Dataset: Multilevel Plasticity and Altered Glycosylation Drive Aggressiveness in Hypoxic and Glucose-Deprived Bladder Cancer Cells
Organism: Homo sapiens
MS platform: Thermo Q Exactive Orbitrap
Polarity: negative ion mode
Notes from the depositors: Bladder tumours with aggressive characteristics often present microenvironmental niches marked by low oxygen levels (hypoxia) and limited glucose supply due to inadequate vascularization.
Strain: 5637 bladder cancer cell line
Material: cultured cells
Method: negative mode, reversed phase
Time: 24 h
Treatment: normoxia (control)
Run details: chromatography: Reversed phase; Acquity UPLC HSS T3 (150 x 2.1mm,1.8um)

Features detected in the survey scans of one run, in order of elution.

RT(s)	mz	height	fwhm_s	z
838	144.997	5.1e4	15	-
838	700.531	4.9e4	24	-
838	146.955	4.7e4	46	-
839	194.856	4.6e4	25	-
841	461.267	7.5e4	92	-
841	473.773	6.5e4	29	-
842	830.595	2.7e5	189	-
842	95.975	1.6e5	120	-
842	802.564	1.3e5	213	-
842	537.322	9.0e4	34	-
842	461.763	4.8e4	37	-
842	348.870	4.8e4	32	-
843	223.029	7.1e4	130	-
843	169.087	4.7e4	38	-
845	200.033	4.9e4	85	-
845	368.243	4.6e4	9	-
846	127.926	9.1e4	11	-
846	779.561	8.1e4	196	-
846	912.573	7.7e4	154	-
846	156.991	7.4e4	46	-
846	603.326	6.8e4	23	-
846	717.530	5.8e4	100	-
846	435.280	5.8e4	31	-
846	111.936	5.7e4	73	-
846	116.025	4.8e4	76	-
847	255.088	5.4e4	15	-
849	621.439	9.5e4	8	-
849	144.997	4.5e4	37	-
850	128.996	1.8e5	31	-
851	186.914	5.3e4	87	-
851	199.049	5.0e4	16	-
854	759.542	1.4e5	7	1
854	369.879	7.9e4	134	-
854	397.333	6.0e4	8	-
854	229.998	6.0e4	138	-
855	138.943	6.8e4	96	-
855	423.280	6.2e4	19	-
858	356.976	4.5e4	12	-
862	116.933	1.5e5	20	-
862	145.050	5.5e4	61	-
